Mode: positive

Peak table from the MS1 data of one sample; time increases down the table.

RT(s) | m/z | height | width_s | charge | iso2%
406 | 100.509 | 1.8e1 | 13 | - | -
406 | 159.968 | 1.6e1 | 5 | - | -
406 | 102.031 | 5.2e0 | 5 | - | -
407 | 131.926 | 3.0e0 | 3 | - | -
407 | 111.522 | 1.2e1 | 8 | - | -
407 | 114.973 | 1.2e1 | 4 | - | -
407 | 117.957 | 8.1e0 | 5 | - | -
408 | 243.888 | 3.0e0 | 6 | - | -
408 | 146.978 | 2.0e0 | 4 | - | -
410 | 156.972 | 1.3e1 | 5 | - | -
410 | 139.995 | 1.2e1 | 5 | - | -
410 | 114.977 | 9.6e0 | 5 | - | -
410 | 184.990 | 8.1e0 | 3 | - | -
411 | 105.957 | 2.0e0 | 3 | - | -
411 | 169.976 | 1.9e1 | 6 | - | -
412 | 145.950 | 1.4e1 | 4 | - | -
412 | 130.009 | 6.1e0 | 3 | - | -
412 | 111.986 | 2.6e1 | 12 | - | -
412 | 158.005 | 1.6e1 | 7 | - | -
412 | 129.947 | 5.1e0 | 3 | - | -
414 | 135.113 | 2.0e0 | 3 | - | -
414 | 102.035 | 4.8e0 | 6 | - | -
414 | 109.023 | 3.0e0 | 3 | - | -
414 | 100.961 | 2.3e0 | 6 | - | -
415 | 165.990 | 6.1e0 | 3 | - | -
415 | 154.996 | 2.2e1 | 6 | - | -
415 | 111.984 | 2.0e1 | 2 | - | -
417 | 195.923 | 2.0e0 | 4 | - | -
418 | 102.030 | 1.0e1 | 5 | - | -
418 | 137.967 | 7.1e0 | 4 | - | -
419 | 126.962 | 1.0e1 | 4 | - | -
419 | 291.207 | 4.1e0 | 4 | - | -
420 | 115.964 | 2.1e1 | 8 | - | -
420 | 111.988 | 2.0e1 | 8 | - | -
420 | 117.967 | 8.1e0 | 4 | - | -
420 | 809.238 | 5.1e0 | 3 | - | -
421 | 143.965 | 1.7e1 | 4 | - | -
421 | 114.976 | 1.1e1 | 3 | - | -
421 | 112.960 | 1.5e1 | 6 | - | -
421 | 101.503 | 3.0e0 | 4 | - | -
421 | 559.260 | 3.0e0 | 2 | - | -
422 | 498.139 | 6.6e0 | 4 | - | -
422 | 154.991 | 2.2e1 | 5 | - | -
422 | 329.055 | 6.1e0 | 5 | - | -
423 | 330.089 | 1.0e1 | 4 | - | -
423 | 165.986 | 6.1e0 | 9 | - | -
424 | 149.996 | 2.0e0 | 4 | - | -
424 | 303.892 | 6.1e0 | 3 | - | -
425 | 184.987 | 1.5e1 | 4 | - | -
425 | 102.010 | 9.1e0 | 5 | - | -
425 | 169.977 | 1.9e1 | 10 | - | -
425 | 241.886 | 1.7e1 | 5 | - | -
425 | 230.059 | 6.1e0 | 3 | - | -
426 | 114.973 | 1.1e1 | 4 | - | -
426 | 528.151 | 2.7e1 | 6 | - | -
426 | 114.016 | 3.0e0 | 6 | - | -
427 | 102.096 | 5.1e0 | 6 | - | -
427 | 167.149 | 6.1e0 | 4 | - | -
428 | 365.149 | 3.1e1 | 5 | - | -
428 | 385.151 | 2.6e1 | 7 | - | -
428 | 117.937 | 7.9e0 | 3 | - | -
428 | 107.090 | 5.1e0 | 3 | - | -
428 | 150.130 | 4.2e0 | 4 | - | -
429 | 167.149 | 6.1e0 | 4 | - | -
429 | 149.131 | 1.8e1 | 5 | - | -
430 | 158.003 | 1.4e1 | 5 | - | -
430 | 129.949 | 6.0e0 | 3 | - | -
430 | 165.981 | 4.4e0 | 5 | - | -
430 | 131.965 | 3.0e0 | 4 | - | -
430 | 102.510 | 3.0e0 | 5 | - | -
431 | 145.937 | 1.9e1 | 10 | - | -
431 | 497.151 | 2.2e1 | 5 | - | -
431 | 159.964 | 1.5e1 | 6 | - | -
432 | 140.993 | 1.3e1 | 5 | - | -
432 | 130.009 | 8.1e0 | 5 | - | -
432 | 102.016 | 9.1e0 | 6 | - | -
432 | 137.988 | 6.8e0 | 6 | - | -
432 | 245.888 | 3.0e0 | 4 | - | -
434 | 156.966 | 1.2e1 | 7 | - | -
434 | 100.014 | 8.1e0 | 3 | - | -
435 | 110.019 | 2.6e1 | 42 | - | -
435 | 113.018 | 1.0e1 | 8 | - | -
435 | 659.142 | 9.1e0 | 4 | - | -
435 | 112.523 | 8.1e0 | 3 | - | -
436 | 111.522 | 1.6e1 | 7 | - | -
436 | 158.006 | 1.3e1 | 4 | - | -
436 | 176.975 | 5.1e0 | 4 | - | -
436 | 179.070 | 2.0e0 | 3 | - | -
437 | 115.966 | 1.8e1 | 7 | - | -
437 | 256.916 | 3.0e0 | 2 | - | -
438 | 169.977 | 2.2e1 | 8 | - | -
438 | 110.976 | 4.1e0 | 4 | - | -
438 | 303.878 | 1.4e1 | 5 | - | -
439 | 100.511 | 2.1e1 | 9 | - | -
439 | 199.993 | 8.1e0 | 3 | - | -
439 | 127.965 | 5.1e0 | 5 | - | -
440 | 145.933 | 1.5e1 | 4 | - | -
440 | 146.986 | 3.0e0 | 4 | - | -
441 | 116.978 | 4.1e0 | 10 | - | -
441 | 143.964 | 1.3e1 | 5 | - | -
441 | 110.517 | 4.1e0 | 4 | - | -
443 | 111.986 | 1.7e1 | 6 | - | -
443 | 111.520 | 1.1e1 | 11 | - | -
443 | 142.963 | 7.1e0 | 5 | - | -
443 | 145.940 | 1.1e1 | 3 | - | -
443 | 143.040 | 7.1e0 | 10 | - | -
443 | 165.982 | 6.1e0 | 4 | - | -
443 | 199.191 | 3.0e0 | 4 | - | -
444 | 208.950 | 5.1e0 | 6 | - | -
444 | 101.019 | 4.1e0 | 3 | - | -
444 | 169.981 | 2.0e1 | 14 | - | -
444 | 184.980 | 1.0e1 | 5 | - | -
444 | 109.019 | 4.1e0 | 7 | - | -
445 | 241.893 | 1.7e1 | 4 | - | -
445 | 143.960 | 1.7e1 | 10 | - | -
446 | 111.984 | 2.3e1 | 6 | - | -
446 | 114.973 | 1.2e1 | 7 | - | -
446 | 130.014 | 1.1e1 | 4 | - | -
446 | 113.015 | 7.2e0 | 7 | - | -
446 | 145.933 | 1.2e1 | 4 | - | -
446 | 126.956 | 6.1e0 | 5 | - | -
447 | 272.883 | 2.0e0 | 3 | - | -
448 | 238.064 | 9.1e0 | 5 | - | -
448 | 147.969 | 6.1e0 | 5 | - | -
448 | 155.976 | 5.1e0 | 4 | - | -
448 | 144.001 | 3.0e0 | 4 | - | -
448 | 171.144 | 3.0e0 | 3 | - | -
449 | 165.129 | 2.5e1 | 6 | - | -
449 | 256.905 | 5.1e0 | 3 | - | -
449 | 100.959 | 3.0e0 | 5 | - | -
449 | 115.970 | 2.2e1 | 10 | - | -
450 | 131.973 | 6.1e0 | 5 | - | -
450 | 154.993 | 1.6e1 | 10 | - | -
450 | 147.116 | 1.5e1 | 4 | - | -
452 | 158.002 | 1.5e1 | 13 | - | -
452 | 331.083 | 4.1e0 | 4 | - | -
452 | 107.081 | 2.0e0 | 3 | - | -
453 | 112.962 | 1.5e1 | 4 | - | -
453 | 150.139 | 5.1e0 | 6 | - | -
454 | 387.173 | 3.0e1 | 7 | - | -
454 | 111.987 | 2.0e1 | 6 | - | -
454 | 101.507 | 5.1e0 | 7 | - | -
454 | 717.407 | 1.4e1 | 5 | - | -
454 | 325.098 | 7.1e0 | 4 | - | -
454 | 199.996 | 4.1e0 | 4 | - | -
455 | 149.135 | 3.3e1 | 5 | - | -
455 | 296.234 | 2.1e1 | 7 | - | -
455 | 165.132 | 1.8e1 | 4 | - | -
455 | 113.019 | 7.1e0 | 3 | - | -
455 | 305.087 | 5.1e0 | 3 | - | -
455 | 259.213 | 4.1e0 | 5 | - | -
455 | 241.880 | 1.5e1 | 5 | - | -
456 | 171.997 | 1.6e1 | 9 | - | -
456 | 114.974 | 8.1e0 | 4 | - | -
456 | 383.188 | 7.6e0 | 3 | - | -
457 | 147.121 | 1.5e1 | 5 | - | -
457 | 199.992 | 5.5e0 | 6 | - | -
458 | 100.011 | 7.1e0 | 4 | - | -
459 | 112.516 | 8.1e0 | 6 | - | -
459 | 280.095 | 1.5e1 | 4 | - | -
459 | 121.104 | 1.0e1 | 7 | - | -
460 | 119.090 | 1.7e1 | 4 | - | -
460 | 135.121 | 1.6e1 | 6 | - | -
460 | 273.073 | 1.3e1 | 5 | - | -
460 | 196.142 | 8.1e0 | 3 | - | -
461 | 310.092 | 1.0e1 | 3 | - | -
461 | 323.103 | 7.1e0 | 3 | - | -
461 | 110.525 | 6.1e0 | 5 | - | -
461 | 105.071 | 9.1e0 | 3 | - | -
462 | 102.091 | 5.1e0 | 4 | - | -
462 | 371.015 | 4.1e0 | 4 | - | -
464 | 115.967 | 2.3e1 | 12 | - | -
464 | 111.522 | 1.9e1 | 5 | - | -
464 | 241.896 | 1.7e1 | 6 | - | -
465 | 158.007 | 1.9e1 | 12 | - | -
465 | 101.061 | 8.1e0 | 4 | - | -
465 | 149.020 | 4.1e0 | 2 | - | -
465 | 180.155 | 1.9e1 | 3 | - | -
465 | 102.008 | 5.1e0 | 6 | - | -
465 | 173.000 | 4.1e0 | 3 | - | -
466 | 117.952 | 1.1e1 | 4 | - | -
466 | 112.519 | 8.8e0 | 4 | - | -
467 | 275.886 | 5.1e0 | 4 | - | -
468 | 184.987 | 1.9e1 | 5 | - | -
468 | 185.983 | 7.1e0 | 4 | - | -
469 | 113.020 | 7.9e0 | 7 | - | -
469 | 111.986 | 2.7e1 | 17 | - | -
469 | 100.009 | 4.1e0 | 3 | - | -
469 | 197.913 | 2.0e0 | 6 | - | -
470 | 145.936 | 1.6e1 | 4 | - | -
470 | 171.997 | 1.5e1 | 5 | - | -
470 | 112.520 | 8.1e0 | 3 | - | -
470 | 112.958 | 1.3e1 | 7 | - | -
470 | 125.970 | 6.1e0 | 4 | - | -
470 | 140.955 | 4.6e0 | 5 | - | -
470 | 100.961 | 2.0e0 | 6 | - | -
471 | 680.278 | 8.1e0 | 7 | - | -
471 | 147.968 | 6.1e0 | 5 | - | -
472 | 159.969 | 1.4e1 | 6 | - | -
472 | 204.973 | 4.8e0 | 5 | - | -
473 | 131.978 | 8.5e0 | 4 | - | -
474 | 126.960 | 1.3e1 | 3 | - | -
475 | 638.240 | 3.2e1 | 10 | - | -
475 | 114.972 | 1.1e1 | 4 | - | -
475 | 140.993 | 9.1e0 | 5 | - | -
475 | 101.504 | 3.0e0 | 5 | - | -
476 | 139.017 | 3.0e0 | 2 | - | -
476 | 568.326 | 1.6e1 | 5 | - | -
477 | 139.991 | 2.4e1 | 12 | - | -
477 | 111.982 | 2.4e1 | 8 | - | -
477 | 115.966 | 2.3e1 | 3 | - | -
477 | 143.960 | 1.4e1 | 10 | - | -
477 | 583.296 | 5.1e0 | 3 | - | -
477 | 253.909 | 3.0e0 | 4 | - | -
478 | 154.994 | 1.8e1 | 4 | - | -
479 | 102.128 | 4.1e0 | 3 | - | -
479 | 101.504 | 3.0e0 | 5 | - | -
479 | 434.709 | 3.0e0 | 4 | - | -
479 | 241.887 | 1.8e1 | 7 | - | -
479 | 101.011 | 5.1e0 | 2 | - | -
480 | 184.987 | 2.0e1 | 7 | - | -
480 | 114.976 | 1.2e1 | 2 | - | -
480 | 101.076 | 3.0e0 | 4 | - | -
480 | 602.369 | 3.0e0 | 5 | - | -
480 | 143.048 | 4.1e0 | 4 | - | -
480 | 300.248 | 4.1e0 | 5 | - | -
480 | 1461.760 | 3.0e0 | 4 | - | -
480 | 511.265 | 2.0e0 | 3 | - | -
481 | 347.881 | 2.0e0 | 7 | - | -
481 | 199.996 | 6.1e0 | 5 | - | -
482 | 111.521 | 1.2e1 | 15 | - | -
482 | 164.000 | 2.0e0 | 6 | - | -
483 | 550.306 | 1.5e1 | 4 | - | -
483 | 204.973 | 5.1e0 | 3 | - | -
483 | 159.966 | 1.8e1 | 4 | - | -
483 | 124.961 | 5.1e0 | 5 | - | -
483 | 505.234 | 3.0e0 | 4 | - | -
484 | 115.963 | 2.1e1 | 4 | - | -
484 | 158.005 | 1.6e1 | 25 | - | -
484 | 173.002 | 3.0e0 | 6 | - | -
484 | 513.303 | 2.0e0 | 4 | - | -
485 | 101.006 | 4.1e0 | 5 | - | -
486 | 111.986 | 2.7e1 | 12 | - | -
486 | 274.879 | 3.0e0 | 4 | - | -
486 | 111.520 | 1.5e1 | 9 | - | -
486 | 142.966 | 9.1e0 | 4 | - | -
486 | 358.828 | 2.0e0 | 5 | - | -
487 | 114.973 | 1.1e1 | 3 | - | -
487 | 149.029 | 8.1e0 | 9 | - | -
487 | 197.995 | 2.0e0 | 6 | - | -
487 | 145.928 | 1.3e1 | 6 | - | -
488 | 117.966 | 8.1e0 | 4 | - | -
488 | 154.996 | 1.9e1 | 5 | - | -
489 | 110.521 | 5.1e0 | 6 | - | -
489 | 110.020 | 3.1e1 | 25 | - | -
489 | 453.783 | 4.1e0 | 4 | - | -
489 | 109.026 | 3.0e0 | 8 | - | -
489 | 176.975 | 3.0e0 | 4 | - | -
490 | 102.513 | 4.1e0 | 4 | - | -
490 | 243.890 | 6.1e0 | 5 | - | -
491 | 158.009 | 1.2e1 | 4 | - | -
491 | 130.015 | 5.1e0 | 5 | - | -
491 | 116.973 | 2.0e0 | 6 | - | -
491 | 159.970 | 1.7e1 | 6 | - | -
491 | 113.016 | 1.0e1 | 5 | - | -
491 | 303.899 | 9.1e0 | 6 | - | -
492 | 139.994 | 1.6e1 | 4 | - | -
492 | 100.014 | 6.1e0 | 6 | - | -
492 | 111.981 | 2.0e1 | 5 | - | -
492 | 102.012 | 3.0e0 | 3 | - | -
493 | 101.010 | 6.1e0 | 6 | - | -
493 | 100.510 | 2.1e1 | 28 | - | -
494 | 130.011 | 1.0e1 | 4 | - | -
494 | 102.033 | 6.1e0 | 4 | - | -
494 | 138.982 | 6.1e0 | 6 | - | -
494 | 193.158 | 5.1e0 | 5 | - | -
495 | 143.036 | 4.1e0 | 4 | - | -
495 | 199.990 | 6.1e0 | 4 | - | -
496 | 111.985 | 2.2e1 | 6 | - | -
496 | 236.943 | 9.1e0 | 3 | - | -
497 | 304.898 | 4.1e0 | 6 | - | -
497 | 136.020 | 2.0e0 | 5 | - | -
497 | 241.886 | 2.3e1 | 8 | - | -
498 | 114.970 | 1.1e1 | 5 | - | -
498 | 243.884 | 5.1e0 | 5 | - | -
498 | 204.963 | 3.0e0 | 4 | - | -
499 | 139.987 | 2.1e1 | 13 | - | -
499 | 184.990 | 2.0e1 | 9 | - | -
499 | 176.973 | 6.1e0 | 4 | - | -
499 | 126.955 | 5.1e0 | 4 | - | -
499 | 201.012 | 1.1e1 | 5 | - | -
499 | 117.964 | 8.1e0 | 4 | - | -
500 | 100.013 | 5.1e0 | 5 | - | -
500 | 171.994 | 1.2e1 | 3 | - | -
501 | 114.973 | 1.3e1 | 5 | - | -
501 | 110.020 | 3.3e1 | 14 | - | -
501 | 149.947 | 8.1e0 | 4 | - | -
501 | 211.168 | 7.1e0 | 5 | - | -
501 | 102.089 | 6.1e0 | 6 | - | -
501 | 109.526 | 2.0e0 | 5 | - | -
502 | 124.957 | 5.1e0 | 4 | - | -
502 | 146.960 | 3.0e0 | 4 | - | -
502 | 100.512 | 1.8e1 | 3 | - | -
502 | 182.189 | 3.0e0 | 4 | - | -
503 | 139.025 | 5.0e0 | 2 | - | -
503 | 113.016 | 9.2e0 | 11 | - | -
503 | 153.007 | 4.1e0 | 4 | - | -
504 | 115.965 | 1.7e1 | 5 | - | -
504 | 111.988 | 2.4e1 | 8 | - | -
504 | 100.508 | 1.8e1 | 4 | - | -
505 | 258.893 | 1.5e1 | 4 | - | -
505 | 112.962 | 1.1e1 | 5 | - | -
505 | 141.000 | 1.1e1 | 9 | - | -
505 | 117.963 | 8.1e0 | 4 | - | -
505 | 131.970 | 7.1e0 | 9 | - | -
505 | 199.983 | 6.1e0 | 4 | - | -
506 | 130.010 | 1.0e1 | 8 | - | -
506 | 110.516 | 7.0e0 | 4 | - | -
506 | 115.969 | 1.6e1 | 4 | - | -
506 | 213.891 | 4.1e0 | 9 | - | -
507 | 129.951 | 4.1e0 | 7 | - | -
508 | 153.981 | 7.5e0 | 4 | - | -
508 | 143.043 | 7.1e0 | 5 | - | -
508 | 114.019 | 5.1e0 | 6 | - | -
508 | 159.972 | 1.7e1 | 3 | - | -
508 | 101.007 | 5.1e0 | 6 | - | -
508 | 110.957 | 3.0e0 | 4 | - | -
509 | 111.523 | 1.5e1 | 13 | - | -
509 | 260.891 | 6.1e0 | 3 | - | -
509 | 153.013 | 4.1e0 | 7 | - | -
510 | 154.992 | 2.3e1 | 16 | - | -
510 | 125.963 | 5.1e0 | 4 | - | -
510 | 137.984 | 8.1e0 | 3 | - | -
511 | 112.521 | 9.1e0 | 4 | - | -
511 | 108.968 | 3.0e0 | 6 | - | -
511 | 236.943 | 1.0e1 | 5 | - | -
511 | 109.523 | 2.0e0 | 4 | - | -
512 | 102.506 | 3.0e0 | 2 | - | -
512 | 223.995 | 6.1e0 | 4 | - | -
512 | 204.966 | 4.1e0 | 5 | - | -
513 | 144.982 | 8.1e0 | 4 | - | -
513 | 239.900 | 3.0e0 | 4 | - | -
513 | 142.998 | 3.0e0 | 4 | - | -
513 | 171.994 | 1.6e1 | 5 | - | -
513 | 100.013 | 8.1e0 | 4 | - | -
513 | 243.881 | 6.5e0 | 7 | - | -
514 | 111.985 | 2.0e1 | 4 | - | -
514 | 113.019 | 1.3e1 | 8 | - | -
514 | 199.988 | 6.1e0 | 4 | - | -
514 | 303.887 | 1.6e1 | 6 | - | -
514 | 110.526 | 6.1e0 | 7 | - | -
514 | 101.011 | 4.1e0 | 5 | - | -
515 | 497.326 | 4.1e0 | 3 | - | -
515 | 163.050 | 2.0e0 | 4 | - | -
515 | 130.009 | 9.3e0 | 5 | - | -
516 | 241.889 | 2.9e1 | 3 | - | -
516 | 166.960 | 2.0e0 | 6 | - | -
517 | 112.962 | 1.7e1 | 4 | - | -
517 | 109.023 | 2.0e0 | 5 | - | -
518 | 143.964 | 1.9e1 | 9 | - | -
518 | 159.965 | 1.8e1 | 9 | - | -
519 | 111.520 | 1.6e1 | 18 | - | -
520 | 306.892 | 2.0e0 | 5 | - | -
521 | 201.008 | 9.1e0 | 9 | - | -
521 | 101.511 | 4.1e0 | 7 | - | -
521 | 139.994 | 1.8e1 | 6 | - | -
521 | 223.987 | 7.1e0 | 7 | - | -
522 | 111.983 | 2.0e1 | 7 | - | -
522 | 115.967 | 1.9e1 | 10 | - | -
523 | 241.890 | 2.3e1 | 10 | - | -
523 | 165.983 | 6.1e0 | 4 | - | -
523 | 313.898 | 3.0e0 | 4 | - | -
523 | 117.932 | 4.1e0 | 5 | - | -
524 | 156.966 | 9.1e0 | 8 | - | -
524 | 160.981 | 3.3e0 | 6 | - | -
524 | 166.973 | 2.0e0 | 7 | - | -
524 | 101.075 | 5.1e0 | 5 | - | -
525 | 142.962 | 7.2e0 | 4 | - | -
525 | 408.810 | 4.1e0 | 3 | - | -
525 | 117.944 | 7.1e0 | 4 | - | -
525 | 176.979 | 5.1e0 | 4 | - | -
525 | 140.954 | 4.4e0 | 3 | - | -
525 | 185.933 | 3.0e0 | 4 | - | -
526 | 258.888 | 1.5e1 | 4 | - | -
526 | 100.510 | 2.6e1 | 51 | - | -
526 | 114.968 | 1.0e1 | 12 | - | -
526 | 114.019 | 3.0e0 | 4 | - | -
527 | 102.092 | 6.1e0 | 5 | - | -
527 | 236.938 | 8.1e0 | 3 | - | -
528 | 258.891 | 1.5e1 | 5 | - | -
528 | 391.301 | 4.1e0 | 5 | - | -
528 | 127.977 | 3.0e0 | 3 | - | -
529 | 139.991 | 2.9e1 | 25 | - | -
529 | 111.988 | 1.8e1 | 5 | - | -
529 | 156.971 | 1.2e1 | 4 | - | -
529 | 114.973 | 1.1e1 | 7 | - | -
529 | 147.970 | 7.1e0 | 6 | - | -
530 | 112.518 | 1.8e1 | 6 | - | -
531 | 184.986 | 1.9e1 | 10 | - | -
532 | 115.967 | 2.1e1 | 7 | - | -
